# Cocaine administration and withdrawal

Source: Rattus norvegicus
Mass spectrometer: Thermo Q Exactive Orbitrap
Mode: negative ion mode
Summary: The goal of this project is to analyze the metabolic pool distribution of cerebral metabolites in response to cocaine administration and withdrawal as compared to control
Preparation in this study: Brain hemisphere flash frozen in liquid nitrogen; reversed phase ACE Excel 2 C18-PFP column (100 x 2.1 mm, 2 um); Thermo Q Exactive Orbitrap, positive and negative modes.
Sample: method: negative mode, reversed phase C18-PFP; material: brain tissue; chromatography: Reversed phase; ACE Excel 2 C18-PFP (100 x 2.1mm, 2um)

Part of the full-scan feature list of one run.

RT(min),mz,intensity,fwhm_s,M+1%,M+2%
5.39,625.2,2.5e4,3,-,-
5.39,915.3,2.4e4,3,-,-
5.39,442.4,2.4e4,3,-,-
5.39,89.3,2.2e4,2,-,-
5.39,425.4,2.0e4,5,-,-
5.39,663.4,2.0e4,2,-,-
5.39,974.9,1.9e4,2,-,-
5.39,411.1,1.5e4,5,-,-
5.39,669.4,1.1e4,2,-,-
5.39,390.2,1.1e4,3,-,-
5.39,920.3,3.5e4,2,-,-
5.39,569.4,2.9e4,3,-,-
5.39,701.8,2.2e4,3,-,-
5.39,423.1,2.2e4,3,-,-
5.39,707.2,1.3e4,4,-,-
5.39,370.4,1.1e4,3,-,-
5.39,757.9,1.1e4,3,-,-
5.39,836.7,9.7e3,3,-,-
5.40,312.3,3.2e4,3,-,-
5.40,885.8,3.1e4,2,-,-
5.40,472.3,3.1e4,2,-,-
5.40,992.5,2.7e4,2,-,-
5.40,712.7,2.7e4,5,28,-
5.40,846.5,1.9e4,4,-,-
5.40,259.5,1.3e4,4,-,-
5.41,656.4,3.9e4,2,-,-
5.41,599.3,3.1e4,2,-,-
5.41,916.2,2.9e4,2,-,-
5.41,683.2,2.5e4,5,-,-
5.41,761.3,2.1e4,3,-,-
5.41,497.3,2.0e4,3,-,-
5.41,795.3,1.2e4,1,-,-
5.41,100.9,6.6e3,4,-,-
5.41,414.0,3.7e4,2,-,-
5.41,874.3,3.1e4,5,-,-
5.41,682.4,2.7e4,5,-,-
5.41,397.2,2.4e4,3,-,-
5.41,673.5,2.3e4,1,-,-
5.41,774.9,2.2e4,2,-,-
5.41,756.4,2.1e4,3,-,-
5.41,709.2,7.6e3,3,-,-
5.42,689.6,2.7e4,8,-,-
5.42,334.4,2.6e4,3,-,-
5.42,505.2,2.2e4,3,-,-
5.42,872.3,2.1e4,2,-,-
5.42,818.1,2.0e4,4,-,-
5.42,242.2,1.9e4,3,-,-
5.42,882.2,1.3e4,3,-,-
5.42,927.6,2.5e4,4,-,-
5.42,417.3,2.2e4,5,-,-
5.42,173.0,1.2e4,4,-,-
5.43,367.2,3.6e4,2,-,-
5.43,601.2,3.0e4,2,-,-
5.43,690.2,3.0e4,5,-,-
5.43,507.3,2.9e4,2,-,-
5.43,360.4,2.8e4,2,-,-
5.43,630.9,2.7e4,2,-,-
5.43,702.3,2.7e4,2,-,-
5.43,567.4,1.9e4,2,-,-
5.43,89.1,1.8e4,2,-,-
5.43,746.5,1.5e4,3,-,-
5.43,94.9,6.6e3,3,-,-
5.44,574.9,3.8e4,3,-,-
5.44,654.6,3.7e4,2,-,-
5.44,886.3,2.7e4,3,-,-
5.44,459.2,2.1e4,5,-,-
5.44,389.3,1.8e4,5,-,-
5.45,184.1,3.4e4,5,-,-
5.45,481.5,2.9e4,3,-,-
5.45,457.1,2.5e4,2,-,-
5.45,161.2,1.9e4,5,-,-
5.45,573.2,1.3e4,3,-,-
5.45,113.0,1.1e4,2,-,-
5.45,556.2,3.5e4,3,-,-
5.45,518.4,2.7e4,5,-,-
5.45,919.5,2.3e4,3,-,-
5.45,169.1,8.9e3,2,-,-
5.46,668.4,3.0e4,2,-,-
5.46,798.7,2.9e4,3,-,-
5.46,157.1,2.2e4,3,-,-
5.46,980.4,1.7e4,5,-,-
5.46,987.2,1.6e4,4,-,-
5.46,247.3,1.5e4,4,-,-
5.47,357.0,3.7e4,4,-,-
5.47,789.6,3.3e4,3,-,-
5.47,857.2,3.1e4,3,-,-
5.47,616.3,3.1e4,3,-,-
5.47,927.2,2.4e4,4,-,-
5.47,245.2,1.9e4,2,-,-
5.47,391.2,3.8e4,3,-,-
5.47,547.7,3.8e4,3,-,-
5.47,948.4,2.8e4,2,-,-
5.47,382.5,2.3e4,3,-,-
5.47,129.0,2.0e4,4,-,-
5.47,213.2,1.8e4,4,-,-
5.47,356.5,1.3e4,4,-,-
5.48,864.4,2.9e4,2,-,-
5.48,229.3,2.2e4,3,-,-
5.48,999.2,1.5e4,4,-,-
5.48,439.5,8.8e3,3,-,-
